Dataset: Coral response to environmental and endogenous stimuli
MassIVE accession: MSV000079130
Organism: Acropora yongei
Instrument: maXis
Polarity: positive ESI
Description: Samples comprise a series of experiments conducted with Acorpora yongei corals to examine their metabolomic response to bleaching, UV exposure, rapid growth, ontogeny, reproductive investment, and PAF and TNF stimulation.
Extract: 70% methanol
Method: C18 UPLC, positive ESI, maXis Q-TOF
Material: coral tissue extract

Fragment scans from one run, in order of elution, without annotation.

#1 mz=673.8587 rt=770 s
# Intense (40-100%)
200.9719, 226.9744, 265.9891, 336.9617
# Moderate (10-40%)
130.0060, 158.9807, 174.9515, 235.9353, 264.9569, 401.9665

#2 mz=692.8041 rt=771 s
# Intense (40-100%)
226.9539
# Moderate (10-40%)
158.9614, 200.9558, 216.9249, 218.9255, 353.1106, 410.8539, 430.9298, 472.8955, 682.8683

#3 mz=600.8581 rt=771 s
# Intense (40-100%)
226.9502, 362.9262, 430.9140
# Moderate (10-40%)
158.9645, 294.9387, 326.8908, 336.9387, 431.9148, 498.9057, 566.8771

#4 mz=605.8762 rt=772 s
# Intense (40-100%)
200.9519, 226.9517, 265.9626
# Moderate (10-40%)
129.9850, 158.9636, 216.9176, 336.9287, 381.3076, 404.9053, 545.3342

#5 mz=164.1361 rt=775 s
# Intense (40-100%)
134.0949, 135.1032, 148.1110, 149.1188
# Moderate (10-40%)
108.0835, 120.0805, 123.0952, 136.1087
# Faint (0-10%)
107.0695, 121.0842

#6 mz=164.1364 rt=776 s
# Intense (40-100%)
134.0953, 135.1037
# Moderate (10-40%)
107.0720, 121.0912, 136.1057, 146.0943, 148.1112, 149.1161, 161.1209, 162.1101

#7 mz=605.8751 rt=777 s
# Intense (40-100%)
200.9491, 226.9498, 265.9600
# Moderate (10-40%)
197.9740, 211.0963, 242.9167, 268.9338, 336.9244, 378.9147, 379.9175

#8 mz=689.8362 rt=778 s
# Intense (40-100%)
226.9519
# Moderate (10-40%)
129.9927, 216.9174, 352.8919, 362.9237, 404.9321, 420.8815, 430.9052, 540.8896, 668.2501

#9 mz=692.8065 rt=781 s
# Intense (40-100%)
216.9210, 226.9483
# Moderate (10-40%)
148.9581, 158.9637, 200.9520, 285.9371, 294.9328, 336.9280, 352.8917, 362.9280

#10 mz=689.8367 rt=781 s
# Intense (40-100%)
158.9592, 226.9514, 352.8956, 420.8764
# Moderate (10-40%)
243.9264, 362.9200, 401.9312, 608.8693, 634.8767, 687.4507

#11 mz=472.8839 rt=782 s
# Intense (40-100%)
129.9872, 132.9655, 158.9559, 175.9569, 197.9590, 200.0674, 200.9529, 226.9452, 226.9891, 252.9660

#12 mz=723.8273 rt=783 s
# Intense (40-100%)
226.9474, 362.9281, 430.9141
# Moderate (10-40%)
227.9516, 379.9086, 447.9039, 540.8779, 566.9009, 608.8699, 685.4218

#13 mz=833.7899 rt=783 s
# Intense (40-100%)
226.9483, 430.9084
# Moderate (10-40%)
158.9611, 242.9229, 265.9609, 354.8931, 420.8714, 498.9051, 692.8351, 831.5020

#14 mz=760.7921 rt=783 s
# Intense (40-100%)
158.9624, 226.9491
# Moderate (10-40%)
200.9499, 216.9173, 352.8932, 362.9236, 420.8865, 430.9138, 472.8942, 540.8729

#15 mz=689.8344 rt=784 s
# Intense (40-100%)
158.9626, 226.9480, 362.9236, 420.8757, 472.8967
# Moderate (10-40%)
336.9234, 352.8896, 404.9043, 430.9091, 431.9098

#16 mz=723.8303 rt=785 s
# Intense (40-100%)
226.9466, 362.9221
# Moderate (10-40%)
294.9286, 336.9121, 363.9218, 404.9076, 430.9088, 472.8973, 566.8797, 608.8719

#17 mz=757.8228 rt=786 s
# Intense (40-100%)
158.9623, 226.9468, 336.9264, 362.9201, 420.8737, 472.8906, 608.8653
# Moderate (10-40%)
265.9617, 294.9338, 755.4463

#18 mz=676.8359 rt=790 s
# Intense (40-100%)
200.9518, 226.9512, 336.9285
# Moderate (10-40%)
158.9627, 268.9355, 362.9185, 404.9131, 430.9166, 582.8708
# Faint (0-10%)
337.9381

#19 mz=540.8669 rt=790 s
# Intense (40-100%)
200.9519
# Moderate (10-40%)
158.9641, 226.9514
# Faint (0-10%)
220.8897, 238.9471, 272.9191, 310.9226, 362.9237, 436.8772, 475.3253

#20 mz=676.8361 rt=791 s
# Intense (40-100%)
200.9517, 226.9496, 336.9274
# Moderate (10-40%)
158.9657, 242.9333, 337.9220, 362.9253, 404.9182, 446.9024, 514.8958

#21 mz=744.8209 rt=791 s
# Intense (40-100%)
200.9545, 336.9278, 404.9125
# Moderate (10-40%)
184.0732, 226.9522, 268.9430, 362.9303, 446.8960, 472.9066, 566.8744

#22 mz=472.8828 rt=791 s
# Intense (40-100%)
200.9512
# Moderate (10-40%)
106.9513, 226.9482, 242.9218, 242.9389, 255.1323, 286.8787
# Faint (0-10%)
201.9688, 227.9553, 469.9987

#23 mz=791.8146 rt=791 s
# Intense (40-100%)
226.9510
# Moderate (10-40%)
158.9678, 226.9888, 362.9287, 362.9396, 404.9164, 540.8958, 608.8897, 634.8683, 692.8214

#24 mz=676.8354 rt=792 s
# Intense (40-100%)
200.9521, 226.9507, 336.9258
# Moderate (10-40%)
158.9631, 268.9370, 362.9269, 378.9117, 404.9174
# Faint (0-10%)
337.9300, 498.8956

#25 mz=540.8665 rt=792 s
# Intense (40-100%)
200.9518
# Moderate (10-40%)
174.9363, 226.9490, 242.9220, 306.8916
# Faint (0-10%)
158.9643, 160.9648, 201.9512, 378.9089, 430.9059

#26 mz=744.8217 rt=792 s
# Intense (40-100%)
200.9516, 226.9501, 336.9254, 404.9103
# Moderate (10-40%)
158.9627, 174.9400, 362.9254, 398.8971, 408.9224, 472.9002

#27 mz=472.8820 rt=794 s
# Intense (40-100%)
200.9531, 226.9503
# Moderate (10-40%)
133.9830, 158.9629, 174.9351, 199.9314, 202.9623, 218.0204, 222.9376, 262.9210

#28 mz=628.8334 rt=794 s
# Intense (40-100%)
288.9210
# Moderate (10-40%)
158.9647, 200.9532, 226.9517
# Faint (0-10%)
289.9183, 290.9384, 356.9142, 362.9225, 418.8688, 424.8951

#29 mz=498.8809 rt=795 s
# Intense (40-100%)
158.9643, 226.9515
# Moderate (10-40%)
220.9439
# Faint (0-10%)
160.9679, 218.9830, 224.9405, 256.9093, 288.9246, 362.9305, 366.8849

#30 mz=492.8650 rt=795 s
# Intense (40-100%)
220.9337, 288.9210
# Moderate (10-40%)
158.9630, 196.9965, 200.9491, 221.9415, 239.9386, 289.9193, 338.8665, 488.8973

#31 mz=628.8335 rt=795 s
# Intense (40-100%)
226.9497, 288.9226
# Moderate (10-40%)
217.9329, 220.9356, 262.9302, 373.8979, 403.9086, 438.8801, 484.7872, 486.8313

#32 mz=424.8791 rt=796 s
# Intense (40-100%)
220.9348
# Moderate (10-40%)
90.9755, 133.0290, 158.9645, 162.0023, 186.9220, 214.9163, 224.9365, 308.8891, 311.8623

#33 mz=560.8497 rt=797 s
# Intense (40-100%)
220.9332, 288.9210
# Moderate (10-40%)
158.9631, 203.1811, 221.9379, 238.9439, 264.2596, 282.9082, 306.9335, 356.9202
